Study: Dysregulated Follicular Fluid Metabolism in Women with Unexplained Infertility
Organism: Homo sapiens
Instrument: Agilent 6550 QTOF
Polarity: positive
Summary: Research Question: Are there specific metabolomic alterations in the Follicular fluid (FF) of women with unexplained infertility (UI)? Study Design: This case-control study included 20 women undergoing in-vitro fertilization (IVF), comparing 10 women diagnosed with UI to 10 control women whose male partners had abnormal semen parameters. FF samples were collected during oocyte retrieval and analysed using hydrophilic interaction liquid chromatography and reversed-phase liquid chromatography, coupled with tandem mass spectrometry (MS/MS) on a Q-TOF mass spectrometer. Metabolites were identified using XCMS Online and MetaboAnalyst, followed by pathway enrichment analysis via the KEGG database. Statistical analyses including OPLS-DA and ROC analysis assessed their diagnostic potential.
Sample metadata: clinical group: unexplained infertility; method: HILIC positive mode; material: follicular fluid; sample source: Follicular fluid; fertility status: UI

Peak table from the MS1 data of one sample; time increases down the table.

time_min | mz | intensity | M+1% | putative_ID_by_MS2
0.96 | 304.2969 | 9.3e4 | 21 |
0.96 | 284.3287 | 6.0e4 | - |
0.96 | 368.4216 | 4.9e4 | - |
0.96 | 701.4036 | 3.0e4 | - |
0.96 | 332.3280 | 2.8e4 | - |
0.96 | 372.2401 | 2.6e4 | - |
0.96 | 707.4855 | 2.5e4 | 53 |
0.96 | 326.3752 | 1.6e4 | - |
1.01 | 540.5317 | 6.0e5 | 38 | C34H70NO3+
1.01 | 512.5007 | 5.0e5 | 33 | C32H66NO3+
1.01 | 663.4502 | 4.7e5 | 46 |
1.01 | 523.5525 | 3.3e5 | 36 |
1.01 | 568.5622 | 2.2e5 | 35 |
1.01 | 685.4312 | 2.1e5 | 42 |
1.01 | 637.3009 | 1.4e5 | - |
1.01 | 659.2827 | 1.1e5 | - |
1.01 | 879.7342 | 1.0e5 | 51 |
1.01 | 874.7787 | 9.7e4 | 54 | C55H104NO6+
1.01 | 430.2401 | 9.6e4 | 24 |
1.01 | 872.7637 | 7.9e4 | 57 |
1.01 | 484.4684 | 7.5e4 | - |
1.01 | 596.5926 | 7.5e4 | 37 |
1.01 | 654.3275 | 6.5e4 | - |
1.01 | 537.3905 | 5.3e4 | 33 |
1.01 | 301.1382 | 3.7e4 | - |
1.01 | 898.7776 | 3.5e4 | 58 |
1.01 | 531.2699 | 3.4e4 | - |
1.01 | 713.4167 | 3.1e4 | - |
1.01 | 648.4570 | 2.5e4 | - |
1.01 | 905.7478 | 2.5e4 | 52 |
1.01 | 896.7600 | 2.4e4 | - |
1.01 | 413.2625 | 2.4e4 | - |
1.01 | 456.4367 | 2.4e4 | - |
1.01 | 900.7917 | 2.4e4 | 60 |
1.01 | 594.5792 | 2.3e4 | - |
1.01 | 622.6085 | 2.3e4 | - |
1.01 | 721.5059 | 2.0e4 | - |
1.01 | 848.7627 | 1.8e4 | 53 |
1.01 | 853.7175 | 1.7e4 | 57 |
1.01 | 846.7471 | 1.6e4 | - |
1.01 | 624.6224 | 1.4e4 | - |
1.06 | 338.3389 | 2.5e5 | 20 |
1.06 | 235.1783 | 2.0e5 | 13 |
1.06 | 374.2999 | 1.6e5 | - |
1.06 | 599.3860 | 1.5e5 | 30 |
1.06 | 238.0972 | 9.9e4 | - |
1.06 | 376.3152 | 9.4e4 | 22 |
1.06 | 286.1414 | 6.6e4 | - |
1.06 | 590.4214 | 4.5e4 | - |
1.06 | 634.4474 | 4.4e4 | - |
1.06 | 315.2274 | 4.0e4 | - |
1.06 | 678.4731 | 3.9e4 | - |
1.06 | 546.3953 | 3.6e4 | 36 |
1.06 | 722.5017 | 3.6e4 | 40 |
1.06 | 558.4168 | 3.4e4 | - |
1.06 | 579.2651 | 3.0e4 | - |
1.06 | 240.0944 | 3.0e4 | - |
1.06 | 512.4113 | 2.6e4 | 35 |
1.06 | 556.4368 | 2.4e4 | 33 |
1.06 | 766.5254 | 2.3e4 | - |
1.06 | 600.4627 | 2.2e4 | - |
1.06 | 468.3851 | 1.9e4 | - |
1.06 | 507.3271 | 1.8e4 | - |
1.06 | 644.4885 | 1.8e4 | - |
1.06 | 526.4261 | 1.8e4 | 32 |
1.06 | 607.2599 | 1.7e4 | - |
1.06 | 629.3254 | 1.6e4 | 40 |
1.06 | 570.4515 | 1.6e4 | 36 |
1.06 | 270.2763 | 1.6e4 | - |
1.06 | 614.4776 | 1.5e4 | 40 |
1.06 | 463.2978 | 1.4e4 | - |
1.06 | 482.4003 | 1.4e4 | - |
1.06 | 429.3139 | 1.4e4 | - |
1.06 | 473.3397 | 1.3e4 | - |
1.06 | 458.3441 | 1.3e4 | - |
1.06 | 688.5146 | 1.3e4 | - |
1.06 | 540.4417 | 1.2e4 | - |
1.06 | 608.2657 | 1.2e4 | - |
1.06 | 584.4676 | 1.2e4 | - |
1.06 | 341.2632 | 1.1e4 | - |
1.06 | 257.1985 | 1.1e4 | - |
1.06 | 496.4163 | 1.1e4 | - |
1.06 | 517.3660 | 1.0e4 | - |
1.06 | 424.3597 | 1.0e4 | - |
1.06 | 628.4938 | 1.0e4 | - |
1.06 | 658.5027 | 1.0e4 | - |
1.10 | 609.2780 | 7.6e6 | 40 | Reserpine, C33H40N2O9 [M+H]+
1.10 | 389.2488 | 9.2e5 | 18 |
1.10 | 316.2100 | 5.4e5 | 17 |
1.10 | 331.2072 | 4.1e5 | 14 |
1.10 | 447.2897 | 2.5e5 | - |
1.10 | 367.2661 | 1.7e5 | 17 |
1.10 | 442.3340 | 1.7e5 | - |
1.10 | 150.1263 | 1.4e5 | 10 |
1.10 | 384.2924 | 1.3e5 | 27 |
1.10 | 500.3752 | 9.2e4 | 30 |
1.10 | 505.3306 | 6.6e4 | - |
1.10 | 309.2244 | 5.9e4 | - |
1.10 | 392.3096 | 3.6e4 | 24 |
1.10 | 390.2926 | 3.5e4 | - |
1.10 | 555.3591 | 3.4e4 | - |
1.10 | 139.1215 | 3.0e4 | - |
1.10 | 352.3173 | 2.8e4 | - |
1.10 | 768.5310 | 2.5e4 | - |
1.10 | 360.2348 | 2.0e4 | - |
1.10 | 125.0139 | 2.0e4 | - |
1.10 | 336.3227 | 1.8e4 | - |
1.10 | 272.2556 | 1.7e4 | - |
1.10 | 534.3435 | 1.5e4 | - |
1.10 | 463.2635 | 1.4e4 | - |
1.10 | 408.3029 | 1.2e4 | - |
1.10 | 256.2609 | 1.0e4 | - |
1.14 | 437.1909 | 3.1e6 | 22 |
1.14 | 415.2090 | 2.3e6 | 21 |
1.14 | 453.1647 | 1.8e6 | 25 |
1.14 | 274.2724 | 1.0e6 | 16 |
1.14 | 119.0844 | 5.1e5 | 9 |
1.14 | 130.1576 | 3.6e5 | 8 |
1.14 | 302.3031 | 2.8e5 | 19 | C18H40NO2+
1.14 | 432.2352 | 2.4e5 | 22 |
1.14 | 485.3550 | 1.9e5 | 26 |
1.14 | 288.2873 | 1.9e5 | 18 |
1.14 | 459.2455 | 1.4e5 | - |
1.14 | 516.2922 | 1.3e5 | 29 |
1.14 | 246.2405 | 1.1e5 | 15 |
1.14 | 272.1835 | 1.0e5 | - |
1.14 | 228.2300 | 1.0e5 | - |
1.14 | 473.2634 | 9.7e4 | - |
1.14 | 259.1494 | 9.5e4 | 10 |
1.14 | 409.1602 | 8.0e4 | 23 |
1.14 | 530.3070 | 7.6e4 | 30 |
1.14 | 273.1661 | 6.6e4 | - |
1.14 | 286.2138 | 5.8e4 | 22 |
1.14 | 511.3138 | 5.3e4 | 30 |
1.14 | 387.1779 | 5.2e4 | - |
1.14 | 474.2760 | 4.4e4 | - |
1.14 | 425.1334 | 4.3e4 | 25 |
1.14 | 488.2967 | 4.2e4 | - |
1.14 | 303.1751 | 4.1e4 | - |
1.14 | 230.2455 | 4.0e4 | - |
1.14 | 281.1357 | 3.7e4 | - |
1.14 | 148.1105 | 3.6e4 | - |
1.14 | 135.0788 | 3.6e4 | - |
1.14 | 105.0686 | 2.9e4 | - |
1.14 | 258.2767 | 2.7e4 | - |
1.14 | 244.2611 | 2.6e4 | - |
1.14 | 446.2495 | 2.4e4 | - |
1.14 | 384.7690 | 2.3e4 | - |
1.14 | 295.1153 | 2.3e4 | - |
1.14 | 397.2005 | 2.1e4 | - |
1.14 | 115.0527 | 1.8e4 | - |
1.14 | 286.3073 | 1.4e4 | - |
1.14 | 461.2645 | 1.3e4 | - |
1.14 | 608.3808 | 1.0e4 | - |
1.14 | 244.2243 | 1.0e4 | - |
1.14 | 158.1158 | 9.6e3 | - |
1.19 | 782.5652 | 3.4e5 | 43 |
1.19 | 245.1343 | 2.8e5 | 9 |
1.19 | 784.5791 | 1.6e5 | - |
1.19 | 810.5950 | 1.3e5 | - |
1.19 | 217.1681 | 1.2e5 | 15 |
1.19 | 806.5631 | 1.1e5 | - |
1.19 | 808.5778 | 8.4e4 | - |
1.19 | 289.1597 | 4.4e4 | - |
1.19 | 382.4122 | 3.6e4 | - |
1.19 | 243.1812 | 3.6e4 | - |
1.19 | 275.1438 | 2.7e4 | - |
1.19 | 116.1057 | 2.6e4 | - |
1.19 | 388.2508 | 2.3e4 | - |
1.19 | 248.2195 | 2.3e4 | - |
1.19 | 346.2192 | 2.1e4 | - |
1.19 | 170.1239 | 2.1e4 | - |
1.19 | 218.2091 | 2.0e4 | - |
1.19 | 476.3022 | 1.9e4 | - |
1.19 | 349.1804 | 1.9e4 | - |
1.19 | 520.3274 | 1.8e4 | - |
1.19 | 344.2246 | 1.7e4 | - |
1.19 | 223.1519 | 1.4e4 | - |
1.19 | 393.2068 | 1.4e4 | 34 |
1.19 | 188.0912 | 1.2e4 | - |
1.19 | 327.1991 | 1.2e4 | - |
1.19 | 156.0640 | 1.0e4 | - |
1.24 | 758.5660 | 4.5e5 | 43 | PC 34:2, C42H80NO8P [M+H]+
1.24 | 231.1187 | 3.3e5 | 9 |
1.24 | 786.5958 | 1.7e5 | - | C44H85NO8P+
1.24 | 760.5786 | 1.6e5 | - |
1.24 | 895.7080 | 5.1e4 | 54 |
1.24 | 876.7928 | 3.7e4 | - |
1.24 | 881.7484 | 3.7e4 | 47 |
1.24 | 305.1542 | 3.0e4 | - |
1.24 | 595.3663 | 1.8e4 | - |
1.24 | 363.1999 | 1.7e4 | - |
1.24 | 209.1367 | 1.5e4 | - |
1.24 | 279.1346 | 1.4e4 | - |
1.24 | 133.0820 | 1.4e4 | - |
1.24 | 921.7223 | 1.3e4 | - |
1.24 | 283.1727 | 1.3e4 | - |
1.24 | 902.8072 | 1.3e4 | - |
1.24 | 201.1071 | 1.2e4 | - |
1.24 | 247.0923 | 1.1e4 | - |
1.24 | 290.2661 | 1.1e4 | - |
1.24 | 505.2741 | 1.1e4 | - |
1.24 | 448.2531 | 1.1e4 | - |
1.24 | 869.6920 | 1.1e4 | - |
1.24 | 320.1606 | 1.1e4 | - |
1.24 | 391.1964 | 1.0e4 | - |
1.24 | 157.1419 | 1.0e4 | - |
1.24 | 118.0863 | 9.7e3 | - |
1.30 | 261.1286 | 5.4e4 | 12 |
1.30 | 100.0746 | 4.1e4 | - |
1.30 | 187.0921 | 3.9e4 | - |
1.30 | 897.7224 | 3.7e4 | 47 |
1.30 | 185.1274 | 2.4e4 | - |
1.30 | 239.1462 | 1.8e4 | - |
1.30 | 227.1733 | 1.4e4 | - |
1.30 | 176.1260 | 1.2e4 | - |
1.30 | 923.7368 | 1.2e4 | - |
1.30 | 907.7625 | 1.1e4 | 59 |
1.30 | 163.1213 | 1.1e4 | - |
1.35 | 217.1028 | 1.9e5 | 7 |
1.35 | 114.0900 | 3.1e4 | 8 |
1.35 | 207.1085 | 2.6e4 | - |
1.35 | 195.1206 | 2.1e4 | - |
1.41 | 173.0767 | 8.8e4 | 6 |
1.41 | 123.0537 | 3.1e4 | - |
1.48 | 246.2043 | 1.2e5 | 13 |
1.48 | 293.2410 | 4.5e4 | 17 |
1.54 | 208.1525 | 7.7e4 | 10 |
1.54 | 559.5122 | 1.6e4 | - |
1.54 | 340.2566 | 1.6e4 | 31 |
1.54 | 153.0642 | 1.5e4 | - |
1.54 | 362.2380 | 1.4e4 | 23 |
1.61 | 172.0385 | 6.9e4 | 6 |
1.61 | 102.0903 | 5.9e4 | 7 |
1.61 | 587.5432 | 1.2e4 | - |
1.61 | 441.3279 | 1.1e4 | - |
1.69 | 202.1788 | 3.3e6 | 11 |
1.76 | 249.0743 | 3.9e4 | - |
1.76 | 114.1265 | 1.2e4 | - |
1.83 | 171.1478 | 9.2e4 | 10 |
1.83 | 158.0617 | 7.5e4 | 10 |
1.83 | 175.0883 | 5.2e4 | 9 |
1.83 | 146.0797 | 1.5e4 | - |
1.83 | 144.1002 | 1.1e4 | - |
1.83 | 172.1668 | 9.7e3 | - |
1.90 | 475.3212 | 1.4e4 | 28 |
2.05 | 171.1112 | 2.5e4 | 9 |
2.26 | 104.1065 | 7.5e6 | 5 |
2.45 | 158.1521 | 1.1e5 | 9 |
2.66 | 782.5625 | 1.9e4 | 50 |
2.66 | 159.1112 | 1.2e4 | - |
2.66 | 784.5772 | 9.6e3 | 46 |
2.79 | 758.5636 | 2.8e4 | 45 | PC 34:2, C42H80NO8P [M+H]+
2.79 | 780.5452 | 1.0e4 | 54 | C42H80NNaO8P+
2.79 | 786.5939 | 1.0e4 | 46 | C44H85NO8P+
2.79 | 760.5766 | 9.8e3 | 40 |
2.85 | 150.1108 | 2.8e4 | 6 |
2.85 | 243.0818 | 1.4e4 | 10 |
3.13 | 152.0201 | 2.0e4 | - |
3.20 | 114.0652 | 3.7e6 | 4 |
3.20 | 227.1232 | 7.7e4 | 10 | C8H15N6O2+
3.20 | 249.1046 | 7.5e4 | 9 |
3.25 | 136.0468 | 3.3e5 | 4 |
3.25 | 776.5066 | 1.1e4 | 55 |
3.31 | 430.9099 | 2.0e4 | 6 |
3.31 | 158.9624 | 2.0e4 | - |
3.39 | 416.2240 | 2.7e4 | 22 |
3.39 | 663.4488 | 1.1e4 | 48 |
3.39 | 352.8943 | 1.1e4 | - |
3.44 | 208.1310 | 1.9e4 | 18 |
3.58 | 137.0691 | 5.0e4 | 8 |
3.78 | 235.0590 | 1.7e5 | - |
3.92 | 236.0607 | 1.7e4 | - |
3.98 | 559.5122 | 1.3e4 | 37 |
4.05 | 137.0442 | 8.2e4 | 7 |
4.05 | 159.0259 | 3.0e4 | 8 |
4.13 | 102.1266 | 1.2e5 | - |
4.13 | 112.0749 | 1.3e4 | - |
4.13 | 587.5431 | 9.9e3 | 47 |
4.13 | 160.1316 | 9.6e3 | - |
4.20 | 585.3702 | 3.5e4 | 33 |
4.20 | 155.0524 | 2.3e4 | - |
4.20 | 129.1010 | 9.7e3 | - |
4.34 | 342.2605 | 1.5e4 | - |
4.34 | 126.1008 | 1.4e4 | - |
4.34 | 112.0488 | 1.0e4 | - |
4.34 | 170.1242 | 9.8e3 | - |
4.40 | 166.0706 | 3.5e4 | - |
4.40 | 134.0699 | 2.3e4 | 10 |
4.40 | 143.1525 | 1.3e4 | - |
4.40 | 297.1451 | 1.1e4 | 20 |
4.40 | 263.1032 | 1.1e4 | - |
4.49 | 314.2299 | 7.3e4 | 17 |
4.49 | 249.0745 | 6.7e4 | 12 |
4.49 | 609.2758 | 4.4e4 | 35 | C33H41N2O9+
4.49 | 316.2451 | 3.5e4 | 17 |
4.49 | 262.0694 | 1.1e4 | - |
4.55 | 782.5627 | 1.1e4 | 44 |
4.55 | 300.2141 | 9.9e3 | - |
4.55 | 336.1558 | 9.7e3 | 23 |
4.62 | 758.5633 | 1.9e4 | 46 |
4.62 | 175.0325 | 1.7e4 | - |
4.62 | 382.4122 | 1.3e4 | 28 |
4.62 | 786.5940 | 1.2e4 | 46 |
4.68 | 288.2143 | 6.6e4 | 14 |
4.68 | 811.6620 | 2.3e4 | 50 |
4.68 | 566.3188 | 1.8e4 | 33 |
4.68 | 320.1598 | 1.7e4 | 21 |
4.68 | 194.1153 | 1.7e4 | 23 |
4.68 | 785.6465 | 1.6e4 | 52 |
4.68 | 310.1983 | 1.6e4 | - |
4.68 | 426.2715 | 1.3e4 | 27 |
4.68 | 391.1960 | 1.3e4 | 18 |
4.68 | 157.1426 | 1.2e4 | - |
4.68 | 729.5842 | 1.0e4 | - |
4.74 | 518.3179 | 1.6e5 | 24 |
4.74 | 269.1237 | 9.2e4 | 15 |
4.74 | 703.5694 | 8.9e4 | 36 |
4.74 | 121.0381 | 3.8e4 | - |
4.74 | 542.3172 | 3.5e4 | 29 |
4.74 | 813.6774 | 3.1e4 | 46 | C47H94N2O6P+
4.74 | 286.1985 | 2.5e4 | 18 |
4.74 | 701.5534 | 2.5e4 | 43 | SM 34:2;O2, C39H77N2O6P [M+H]+
4.74 | 480.3402 | 2.1e4 | 31 |
4.74 | 505.2735 | 1.9e4 | - |
4.74 | 184.0715 | 1.5e4 | - |
4.74 | 725.5502 | 1.4e4 | - |
4.74 | 281.1028 | 1.4e4 | - |
4.74 | 210.0503 | 1.4e4 | - |
4.74 | 787.6612 | 1.4e4 | 49 |
4.74 | 448.2530 | 1.1e4 | 29 |
4.74 | 731.5995 | 9.7e3 | - |
4.80 | 230.1841 | 1.7e4 | 13 |
4.80 | 741.5238 | 1.5e4 | - |
4.80 | 570.3490 | 1.1e4 | 38 |
4.86 | 285.0981 | 6.9e5 | 15 |
4.86 | 188.0691 | 6.1e5 | 11 |
4.86 | 247.1422 | 4.9e5 | 14 | C14H19N2O2+
4.86 | 544.3352 | 1.9e5 | 26 | C26H52NNaO7P+
4.86 | 118.0636 | 1.1e5 | 8 |
4.86 | 144.0791 | 8.9e4 | 9 |
4.86 | 546.3489 | 7.6e4 | 30 |
4.86 | 582.2910 | 7.4e4 | 29 | C28H50KNO7P+
4.86 | 146.0585 | 7.2e4 | 9 |
4.86 | 226.0240 | 5.5e4 | 11 |
4.86 | 568.3363 | 3.5e4 | 27 |
4.86 | 170.0579 | 2.9e4 | 14 |
4.86 | 117.0559 | 2.2e4 | - |
4.86 | 143.0714 | 1.8e4 | - |
4.86 | 115.0529 | 1.5e4 | - |
4.86 | 606.2938 | 1.4e4 | - |
4.86 | 531.2321 | 1.0e4 | - |
4.93 | 520.3360 | 4.2e5 | 24 |
4.93 | 524.3673 | 3.4e5 | 25 | C26H55NO7P+
4.93 | 562.3232 | 2.3e5 | 22 |
4.93 | 522.3511 | 2.2e5 | 25 | LPC 18:1, C26H52NO7P [M+H]+
4.93 | 560.3067 | 1.4e5 | 25 |
4.93 | 306.1896 | 2.8e4 | - |
4.93 | 584.3045 | 2.4e4 | 31 |
4.93 | 510.3489 | 1.5e4 | 29 |
4.93 | 478.3240 | 1.0e4 | - |
4.98 | 496.3366 | 1.8e6 | 24 | LPC 16:0, C24H50NO7P [M+H]+
4.98 | 534.2922 | 1.4e6 | 25 |
4.98 | 558.2918 | 2.5e5 | 25 |
4.98 | 494.3195 | 3.3e4 | 33 |
4.98 | 532.2752 | 2.6e4 | 30 |
4.98 | 260.1833 | 2.3e4 | 15 |
4.98 | 618.2519 | 2.0e4 | - |
4.98 | 602.2780 | 1.6e4 | 28 |
4.98 | 475.2178 | 1.5e4 | - |
4.98 | 482.3188 | 1.3e4 | - |
5.03 | 206.9802 | 2.2e5 | 6 |
5.03 | 468.3042 | 3.2e4 | 36 | LPC 14:0, C22H46NO7P [M+H]+
5.03 | 506.2621 | 2.7e4 | - |
5.03 | 191.0062 | 2.4e4 | - |
5.03 | 482.3544 | 1.4e4 | - |
5.03 | 358.9276 | 1.0e4 | - |
5.18 | 450.2109 | 3.0e4 | 22 |
5.18 | 521.2486 | 1.5e4 | 29 |
5.18 | 564.2912 | 1.5e4 | - |
5.18 | 493.2543 | 1.2e4 | 29 |
5.25 | 158.1164 | 5.3e5 | 8 |
5.25 | 196.0715 | 1.9e5 | 8 |
5.25 | 246.1674 | 3.9e4 | 16 |
5.25 | 192.9645 | 3.5e4 | - |
5.25 | 379.1741 | 3.0e4 | 23 |
5.25 | 479.2968 | 1.3e4 | - |
5.33 | 180.0975 | 1.6e4 | - |
5.33 | 408.2600 | 1.2e4 | 34 |
5.33 | 382.2457 | 1.2e4 | 29 |
5.33 | 536.3159 | 1.0e4 | 40 |
5.40 | 434.2369 | 5.3e4 | 22 |
5.40 | 394.2447 | 3.0e4 | 25 |
5.40 | 477.2792 | 2.8e4 | 29 |
5.40 | 465.2813 | 2.0e4 | 31 |
5.40 | 160.1790 | 1.8e4 | 14 |
5.40 | 548.3151 | 1.8e4 | 32 |
5.40 | 126.1263 | 1.1e4 | - |
5.40 | 212.8491 | 1.1e4 | - |
5.47 | 363.2003 | 8.7e4 | 21 |
